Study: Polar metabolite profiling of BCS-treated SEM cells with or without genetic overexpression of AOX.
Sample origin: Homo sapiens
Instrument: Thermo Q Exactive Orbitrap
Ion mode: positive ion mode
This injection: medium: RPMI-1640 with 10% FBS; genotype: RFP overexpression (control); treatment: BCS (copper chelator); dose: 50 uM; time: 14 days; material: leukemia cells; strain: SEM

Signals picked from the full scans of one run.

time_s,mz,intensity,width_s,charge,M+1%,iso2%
301,123.013,3.9e4,48,-,-,-
303,176.121,1.1e5,12,-,-,-
303,166.078,9.8e4,10,-,-,-
303,128.107,7.9e4,19,-,-,-
303,545.036,6.2e4,56,-,-,-
303,152.107,5.4e4,23,-,-,-
303,287.221,4.5e4,44,-,-,-
303,611.178,4.0e4,7,-,-,-
303,833.234,4.0e4,9,-,-,-
303,310.221,3.9e4,41,-,-,-
304,231.097,1.9e5,34,-,-,-
304,131.049,1.3e5,15,-,-,-
304,149.063,9.0e4,45,-,-,-
304,98.984,6.4e4,37,-,-,-
304,77.038,5.8e4,16,-,-,-
304,269.076,5.3e4,13,-,-,-
304,281.138,5.2e4,31,-,-,-
304,176.125,5.1e4,9,-,-,-
304,157.086,5.0e4,19,-,-,-
304,190.086,5.0e4,26,-,-,-
304,141.065,4.6e4,44,-,-,-
306,103.054,1.1e5,16,-,-,-
306,201.086,9.9e4,38,-,-,-
306,562.054,8.1e4,25,-,-,-
306,167.083,5.0e4,12,-,-,-
306,151.061,4.8e4,16,-,-,-
306,109.101,4.0e4,20,-,-,-
307,111.081,4.0e5,19,-,-,-
307,140.079,2.2e5,20,-,-,-
307,83.060,2.1e5,15,-,-,-
307,158.089,1.9e5,18,-,-,-
307,118.065,1.7e5,23,-,-,-
307,414.229,1.7e5,38,-,-,-
307,199.116,9.7e4,18,-,-,-
307,174.106,6.2e4,19,-,-,-
307,792.943,5.4e4,32,-,-,-
307,276.179,5.3e4,18,-,-,-
307,136.105,4.3e4,12,-,-,-
308,572.081,1.7e5,22,-,-,-
308,169.084,1.1e5,15,-,-,-
308,217.139,7.6e4,20,-,-,-
308,122.005,7.2e4,37,-,-,-
308,337.011,4.4e4,40,-,-,-
310,185.092,3.4e5,29,1,10,-
310,544.032,2.4e5,51,-,-,-
310,202.107,1.4e5,67,-,-,-
310,178.117,9.4e4,20,-,-,-
310,144.174,5.9e4,23,-,-,-
310,90.218,4.6e4,32,-,-,-
310,186.148,4.6e4,20,-,-,-
310,177.054,3.8e4,78,-,-,-
311,175.116,1.1e5,6,-,-,-
311,398.008,6.4e4,69,-,-,-
311,326.252,4.5e4,15,-,-,-
311,197.153,4.2e4,23,-,-,-
313,332.998,7.7e4,72,-,-,-
313,293.041,5.8e4,20,-,-,-
314,202.071,1.7e5,16,-,-,-
314,428.019,5.3e4,51,-,-,-
314,791.958,4.0e4,32,-,-,-
316,413.942,9.1e4,34,-,-,-
316,122.005,8.1e4,18,-,-,-
316,362.971,6.3e4,56,-,-,-
316,90.547,6.1e4,67,-,-,-
316,810.002,5.9e4,34,-,-,-
316,270.278,4.5e4,54,-,-,-
316,152.070,3.9e4,23,-,-,-
317,413.786,1.3e5,15,-,-,-
317,414.983,1.2e5,44,-,-,-
317,814.966,6.1e4,63,-,-,-
317,778.963,5.5e4,42,-,-,-
317,250.092,4.8e4,23,-,-,-
317,368.262,4.4e4,13,-,-,-
317,584.019,3.9e4,13,-,-,-
319,179.063,5.0e4,86,-,-,-
319,366.993,3.8e4,12,-,-,-
320,380.962,1.5e5,67,-,-,-
320,150.000,1.3e5,69,-,-,-
322,413.958,2.0e5,64,-,-,-
322,810.048,7.3e4,28,-,-,-
323,173.092,3.5e5,15,-,-,-
323,459.973,6.8e4,59,-,-,-
325,123.080,1.3e5,16,-,-,-
326,414.098,5.5e4,12,-,-,-
326,136.039,4.0e4,20,-,-,-
326,174.112,3.9e4,22,-,-,-
327,92.110,3.2e5,6,-,-,-
327,833.234,5.0e4,37,-,-,-
329,121.086,4.4e4,53,-,-,-
330,413.775,1.6e5,20,-,-,-
330,144.102,1.1e5,15,-,-,-
332,165.995,7.1e4,37,-,-,-
332,235.169,6.0e4,37,-,-,-
332,193.133,3.9e4,25,-,-,-
333,413.966,3.9e5,69,-,-,-
333,396.977,2.3e5,57,-,-,-
333,413.783,1.9e5,26,-,-,-
333,350.985,1.1e5,35,-,-,-
333,406.013,6.5e4,19,-,-,-
333,109.101,4.0e4,9,-,-,-
335,192.086,1.2e5,26,-,-,-
335,830.897,7.5e4,66,-,-,-
335,610.978,5.1e4,26,-,-,-
335,166.071,3.9e4,13,-,-,-
336,395.992,3.8e4,20,-,-,-
338,89.996,4.5e5,63,-,-,-
338,417.995,2.3e5,57,1,17,-
338,103.500,2.1e5,79,-,-,-
338,414.222,1.9e5,23,-,-,-
338,89.995,1.7e5,61,-,-,-
338,90.108,1.3e5,31,-,-,-
338,182.190,1.0e5,29,-,-,-
338,459.973,5.8e4,19,-,-,-
338,103.750,4.8e4,63,-,-,-
338,792.943,4.5e4,19,-,-,-
339,511.137,1.3e5,9,-,-,-
339,582.022,1.0e5,65,-,-,-
339,380.983,6.9e4,97,-,-,-
339,180.145,6.7e4,21,-,-,-
339,832.234,5.9e4,75,-,-,-
339,200.037,4.5e4,31,-,-,-
339,310.221,4.2e4,15,-,-,-
339,545.035,3.8e4,13,-,-,-
341,138.115,5.2e5,12,-,-,-
341,160.042,1.3e5,7,-,-,-
341,198.087,9.6e4,39,-,-,-
341,581.007,9.5e4,44,-,-,-
341,302.988,7.8e4,21,-,-,-
341,329.060,5.2e4,6,-,-,-
341,133.107,3.9e4,18,-,-,-
342,528.073,5.3e5,13,1,25,-
342,309.125,3.2e5,9,-,-,-
342,403.003,2.4e5,9,-,-,-
342,398.974,2.2e5,10,-,-,-
342,171.076,9.0e4,7,-,-,-
342,394.014,8.4e4,10,-,-,-
342,252.188,6.9e4,15,-,-,-
342,215.066,5.7e4,12,-,-,-
344,431.091,4.9e5,10,1,17,-
344,535.090,2.8e5,15,1,21,-
344,382.999,2.3e5,88,1,21,-
344,184.006,2.2e5,94,-,-,-
344,454.053,2.1e5,10,-,-,-
344,141.066,1.9e5,9,-,-,-
344,132.096,1.9e5,15,-,-,-
344,132.096,1.5e5,32,-,-,-
344,438.058,1.4e5,9,-,-,-
344,188.091,1.2e5,9,-,-,-
344,122.006,8.8e4,12,-,-,-
344,732.998,7.5e4,35,-,-,-
344,245.076,7.5e4,9,-,-,-
344,304.065,5.9e4,7,-,-,-
344,182.048,5.5e4,19,-,-,-
344,132.142,5.5e4,13,-,-,-
344,108.044,5.2e4,45,-,-,-
344,199.133,4.4e4,44,-,-,-
344,132.061,4.3e4,13,-,-,-
345,352.016,5.3e5,21,1,14,10
345,631.798,3.2e5,9,-,-,-
345,350.001,3.1e5,97,-,-,-
345,153.042,3.0e5,67,-,-,-
345,348.993,3.0e5,12,-,-,-
345,346.977,2.0e5,25,-,-,-
345,275.087,1.9e5,24,-,-,-
345,672.826,1.8e5,6,-,-,-
345,353.004,1.7e5,18,-,-,-
345,201.052,1.4e5,10,-,-,-
345,140.016,1.3e5,21,-,-,-
345,186.076,1.2e5,59,-,-,-
345,745.867,1.2e5,12,-,-,-
345,320.998,1.0e5,16,-,-,-
345,216.097,9.6e4,13,-,-,-
345,697.013,9.4e4,12,-,-,-
345,76.075,7.5e4,9,-,-,-
345,191.027,6.1e4,18,-,-,-
345,382.014,6.0e4,75,-,-,-
346,209.092,2.7e5,13,-,-,-
346,271.038,2.6e5,10,-,-,-
346,150.000,1.6e5,22,-,-,-
346,192.065,9.9e4,13,-,-,-
346,293.040,8.6e4,24,-,-,-
346,193.001,6.7e4,28,-,-,-
346,363.026,5.9e4,6,-,-,-
346,123.013,5.7e4,15,-,-,-
346,332.146,5.6e4,13,-,-,-
346,124.021,5.6e4,29,-,-,-
346,338.017,4.7e4,6,-,-,-
346,94.065,4.6e4,19,-,-,-
346,135.080,4.3e4,10,-,-,-
348,215.055,4.0e5,15,-,-,-
348,163.071,1.5e5,15,-,-,-
348,289.136,9.4e4,15,-,-,-
348,761.579,7.4e4,28,1,70,-
348,197.044,6.3e4,13,-,-,-
348,136.075,6.3e4,50,-,-,-
348,227.127,4.6e4,13,-,-,-
348,239.066,3.9e4,15,-,-,-
349,283.037,3.1e5,41,1,15,-
349,266.088,1.5e5,21,-,-,-
349,287.086,1.4e5,18,-,-,-
